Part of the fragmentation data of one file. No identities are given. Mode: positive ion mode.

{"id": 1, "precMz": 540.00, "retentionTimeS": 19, "data": [[183.0462, 81], [211.0236, 223], [308.1485, 47], [312.1261, 120], [330.1400, 455], [393.1987, 64], [421.1455, 550], [421.7484, 22], [427.1316, 1000], [478.1759, 37], [504.1411, 31], [522.1067, 507], [522.7154, 33]]}

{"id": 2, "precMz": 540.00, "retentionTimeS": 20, "data": [[183.0281, 79], [211.0212, 222], [308.1325, 47], [312.0936, 126], [330.1188, 458], [393.1802, 64], [421.1676, 553], [427.1334, 1000], [478.1500, 38], [504.1328, 25], [522.1088, 540]]}

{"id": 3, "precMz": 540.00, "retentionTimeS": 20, "data": [[183.0264, 85], [211.0232, 227], [308.1429, 45], [312.1047, 130], [330.1269, 510], [393.1736, 65], [421.1655, 610], [427.1111, 1000], [427.7365, 35], [478.1275, 41], [504.1326, 30], [522.0997, 562]]}

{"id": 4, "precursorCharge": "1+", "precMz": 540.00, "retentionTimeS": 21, "data": [[183.0231, 85], [211.0065, 237], [308.1011, 46], [312.1179, 134], [330.1309, 516], [393.1658, 63], [421.1587, 593], [427.1010, 1000], [427.7324, 34], [478.1541, 42], [504.0927, 27], [522.0754, 542], [522.7111, 30]]}

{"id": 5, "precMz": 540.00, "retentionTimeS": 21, "data": [[183.0120, 77], [210.9983, 222], [308.1189, 44], [312.0968, 131], [330.1116, 500], [393.1844, 62], [421.1537, 581], [427.1175, 1000], [478.1537, 40], [504.0914, 29], [522.0697, 524], [522.7196, 27]]}

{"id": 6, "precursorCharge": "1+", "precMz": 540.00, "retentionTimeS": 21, "data": [[183.0190, 72], [211.0156, 229], [308.1409, 49], [312.1226, 123], [330.1138, 486], [393.1718, 66], [421.1557, 582], [427.1298, 1000], [478.1463, 41], [504.1011, 34], [522.1106, 573]]}

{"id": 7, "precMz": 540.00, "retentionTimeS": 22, "data": [[183.0600, 72], [211.0344, 227], [308.1477, 49], [312.1243, 127], [330.1510, 477], [393.2042, 75], [409.1864, 22], [421.1878, 571], [427.1469, 1000], [478.1801, 38], [504.1596, 32], [522.1375, 523]]}

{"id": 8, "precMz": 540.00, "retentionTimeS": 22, "data": [[183.0267, 74], [211.0226, 219], [308.1422, 46], [312.1378, 125], [330.1437, 454], [393.1953, 60], [421.1687, 586], [427.1464, 1000], [478.1816, 41], [504.1314, 33], [522.1397, 548]]}

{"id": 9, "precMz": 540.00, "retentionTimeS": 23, "data": [[183.0270, 81], [211.0317, 228], [308.1220, 43], [312.1191, 123], [330.1450, 483], [393.1969, 71], [421.1663, 580], [427.1346, 1000], [478.1688, 37], [504.1338, 29], [522.1288, 564]]}

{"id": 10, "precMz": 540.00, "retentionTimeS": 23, "data": [[183.0135, 80], [211.0151, 220], [308.1118, 47], [312.1192, 123], [330.1224, 476], [393.1821, 62], [421.1580, 564], [427.1192, 1000], [478.1657, 40], [504.1100, 30], [522.1169, 550]]}

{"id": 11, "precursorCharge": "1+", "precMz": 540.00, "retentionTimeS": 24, "data": [[183.0312, 84], [211.0162, 242], [308.1288, 43], [312.1121, 130], [330.1402, 529], [393.1803, 65], [421.1565, 593], [427.1335, 1000], [478.1544, 41], [504.1049, 36], [522.1100, 575]]}

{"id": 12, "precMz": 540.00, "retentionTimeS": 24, "data": [[183.0127, 73], [210.9995, 230], [308.1133, 43], [312.1052, 119], [330.1099, 479], [393.1707, 61], [421.1529, 591], [427.1306, 1000], [478.1493, 38], [504.1221, 33], [522.1127, 559]]}

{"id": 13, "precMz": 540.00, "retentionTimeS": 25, "data": [[183.0275, 83], [211.0230, 240], [308.1081, 47], [312.1228, 126], [330.1134, 490], [393.1854, 68], [421.1429, 595], [427.1326, 1000], [478.1725, 42], [504.1147, 30], [522.1323, 536]]}

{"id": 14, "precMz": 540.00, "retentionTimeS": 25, "data": [[183.0144, 80], [211.0155, 228], [308.1121, 45], [312.1185, 126], [330.1341, 492], [393.1987, 65], [421.1523, 573], [427.1149, 1000], [478.1325, 39], [504.1179, 30], [522.0824, 513], [522.7043, 31]]}

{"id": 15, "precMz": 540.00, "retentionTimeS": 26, "data": [[183.0344, 82], [211.0167, 228], [308.1217, 54], [312.1191, 131], [330.1197, 487], [393.1688, 65], [409.1298, 23], [421.1591, 598], [427.1127, 1000], [427.7346, 31], [478.1551, 39], [504.1234, 34], [522.1138, 583]]}

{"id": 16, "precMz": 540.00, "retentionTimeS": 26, "data": [[183.0969, 77], [211.0198, 224], [308.1394, 43], [312.1164, 122], [330.1281, 471], [393.1872, 68], [421.1632, 563], [427.1378, 1000], [478.1640, 40], [504.1257, 32], [522.1216, 521]]}

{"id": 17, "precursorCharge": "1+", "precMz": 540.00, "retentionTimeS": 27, "data": [[183.0300, 81], [211.0156, 229], [308.1327, 53], [312.1161, 126], [330.1291, 479], [393.2012, 70], [421.1671, 594], [427.1153, 1000], [427.7338, 35], [478.1472, 41], [504.1216, 36], [522.0914, 542], [522.6979, 36]]}

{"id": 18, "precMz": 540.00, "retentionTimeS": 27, "data": [[183.0229, 82], [211.0134, 235], [308.1370, 45], [312.1049, 130], [330.1356, 522], [393.1878, 62], [421.1620, 588], [427.1191, 1000], [427.7370, 35], [478.1368, 35], [504.1258, 32], [522.0951, 536], [522.7117, 34]]}

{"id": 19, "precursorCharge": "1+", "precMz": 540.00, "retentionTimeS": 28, "data": [[183.0150, 79], [211.0085, 219], [308.1143, 41], [312.1058, 129], [330.1144, 484], [393.1786, 62], [409.1011, 20], [421.1511, 578], [427.1136, 1000], [478.1412, 41], [504.1054, 27], [522.1016, 529]]}

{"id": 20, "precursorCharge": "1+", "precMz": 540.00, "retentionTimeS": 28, "data": [[183.0400, 73], [211.0374, 213], [308.1496, 45], [312.1376, 132], [330.1419, 490], [393.2111, 71], [421.1924, 592], [427.1428, 1000], [427.7484, 47], [478.2039, 41], [504.1577, 31], [522.1120, 522], [522.7427, 39]]}

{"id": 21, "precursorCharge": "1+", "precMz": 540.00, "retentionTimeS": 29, "data": [[183.0430, 77], [211.0334, 209], [308.1489, 41], [312.1307, 116], [330.1548, 459], [393.1955, 64], [421.1864, 568], [427.1545, 1000], [478.1750, 35], [504.1404, 29], [522.1405, 529]]}

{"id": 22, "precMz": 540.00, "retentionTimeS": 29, "data": [[183.0520, 75], [211.0360, 220], [308.1242, 42], [312.1394, 129], [330.1412, 478], [393.1930, 63], [421.1876, 570], [427.1451, 1000], [478.1808, 40], [504.1419, 31], [522.1296, 534]]}

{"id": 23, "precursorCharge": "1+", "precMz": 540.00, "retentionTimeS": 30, "data": [[183.0233, 78], [211.0257, 236], [308.1364, 45], [312.1299, 122], [330.1410, 498], [393.1873, 64], [421.1649, 586], [427.1193, 1000], [427.7379, 33], [478.1699, 42], [504.1268, 32], [522.1286, 568]]}

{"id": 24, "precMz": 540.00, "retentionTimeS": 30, "data": [[183.0499, 78], [211.0270, 215], [308.1588, 44], [312.1229, 117], [330.1466, 475], [393.1871, 59], [409.1473, 20], [421.1707, 562], [427.1412, 1000], [478.1676, 37], [504.1110, 27], [522.0984, 524], [522.7045, 35]]}

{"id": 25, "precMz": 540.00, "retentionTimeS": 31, "data": [[183.0357, 87], [211.0401, 207], [308.1500, 50], [312.1449, 126], [330.1493, 488], [393.1922, 68], [421.1803, 578], [427.1397, 1000], [478.1876, 43], [504.1383, 33], [522.1357, 568]]}

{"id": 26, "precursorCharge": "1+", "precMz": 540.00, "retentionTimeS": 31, "data": [[183.0336, 76], [211.0067, 214], [308.1050, 49], [312.1224, 123], [330.1186, 500], [393.1857, 59], [421.1307, 545], [427.1188, 1000], [478.1471, 40], [504.1273, 33], [522.1094, 555]]}

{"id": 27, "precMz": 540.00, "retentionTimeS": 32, "data": [[183.0266, 80], [211.0248, 224], [308.1218, 45], [312.1213, 124], [330.1236, 472], [393.1756, 64], [421.1542, 579], [427.1255, 1000], [478.1336, 36], [504.0899, 28], [522.1044, 534]]}

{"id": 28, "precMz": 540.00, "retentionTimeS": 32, "data": [[183.0171, 75], [211.0116, 232], [308.1064, 48], [312.1322, 123], [330.1292, 504], [393.1629, 71], [421.1486, 575], [427.1161, 1000], [478.1491, 39], [504.0958, 34], [522.1132, 538]]}

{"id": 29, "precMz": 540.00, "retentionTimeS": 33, "data": [[183.0420, 80], [211.0299, 206], [308.1400, 47], [312.1298, 121], [330.1496, 475], [393.1897, 65], [421.1751, 559], [427.1353, 1000], [478.1574, 42], [504.1515, 30], [522.1064, 525], [522.7122, 33]]}

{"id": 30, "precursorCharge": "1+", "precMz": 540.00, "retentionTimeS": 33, "data": [[183.0203, 82], [211.0300, 227], [308.1486, 49], [312.1337, 122], [330.1263, 463], [393.1958, 57], [421.1643, 557], [427.1296, 1000], [478.1556, 43], [504.1460, 30], [522.1302, 555]]}

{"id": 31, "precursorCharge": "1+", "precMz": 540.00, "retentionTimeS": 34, "data": [[183.0374, 72], [211.0110, 230], [308.1368, 42], [312.1247, 126], [330.1337, 481], [393.1920, 61], [421.1623, 586], [427.1472, 1000], [478.1866, 42], [504.1124, 30], [522.1214, 555]]}

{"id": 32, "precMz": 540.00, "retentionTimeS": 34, "data": [[183.0227, 78], [210.9907, 220], [308.0977, 49], [312.0912, 125], [330.1014, 465], [393.1663, 68], [421.1388, 563], [427.1040, 1000], [478.1246, 38], [504.0809, 29], [522.0836, 521]]}

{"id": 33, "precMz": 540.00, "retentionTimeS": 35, "data": [[183.0246, 81], [211.0205, 222], [308.1183, 45], [312.1145, 119], [330.1185, 491], [393.1851, 70], [421.1567, 578], [427.1150, 1000], [478.1261, 42], [504.0927, 29], [522.1044, 547]]}

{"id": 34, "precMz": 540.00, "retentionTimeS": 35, "data": [[183.0219, 76], [211.0111, 219], [308.1331, 43], [312.1022, 125], [330.1334, 484], [393.1856, 64], [421.1320, 550], [427.1245, 1000], [478.1604, 37], [504.1340, 28], [522.1081, 549]]}

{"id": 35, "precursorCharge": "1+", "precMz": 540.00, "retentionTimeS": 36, "data": [[183.0085, 80], [211.0157, 248], [308.0999, 45], [312.1166, 124], [330.1061, 520], [393.1558, 65], [421.1402, 577], [427.1170, 1000], [478.1341, 39], [504.1914, 31], [522.0994, 573]]}

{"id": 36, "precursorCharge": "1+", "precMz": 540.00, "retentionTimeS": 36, "data": [[183.0260, 74], [211.0060, 223], [308.1169, 49], [312.1071, 123], [330.1100, 475], [393.1815, 64], [421.1517, 556], [427.1183, 1000], [478.1528, 37], [504.1110, 24], [522.1125, 532]]}

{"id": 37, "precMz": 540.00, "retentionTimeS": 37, "data": [[183.0383, 85], [211.0105, 227], [308.0968, 49], [312.1169, 125], [330.1351, 472], [393.1702, 64], [421.1359, 565], [421.7485, 21], [427.1189, 1000], [478.1324, 39], [504.1125, 33], [522.1113, 552]]}

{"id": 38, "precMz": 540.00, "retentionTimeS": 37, "data": [[183.0242, 78], [211.0070, 226], [308.1376, 51], [312.1041, 121], [330.1287, 484], [393.1742, 69], [421.1592, 579], [427.1154, 1000], [478.1375, 40], [504.1131, 32], [522.1048, 541]]}

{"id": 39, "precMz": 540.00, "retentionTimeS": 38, "data": [[183.0367, 86], [211.0326, 239], [308.1310, 45], [312.1380, 115], [330.1325, 476], [393.1885, 61], [421.1713, 600], [427.1147, 1000], [427.7237, 35], [478.1839, 40], [504.1291, 26], [522.1138, 568]]}

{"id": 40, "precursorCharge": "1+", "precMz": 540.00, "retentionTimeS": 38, "data": [[183.0471, 79], [211.0222, 223], [308.1378, 47], [312.1328, 133], [330.1322, 486], [393.2040, 62], [409.1477, 20], [421.1641, 553], [427.1340, 1000], [478.1620, 41], [504.1267, 31], [522.1214, 544]]}

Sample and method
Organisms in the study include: Serratia, Stenotrophomonas, Pantoea, Xenorhabdus
MS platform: LTQ Velos
Material: bacterial culture extract
Project: Desferrioxamine from 9 bacteria in insects that feed from cycads
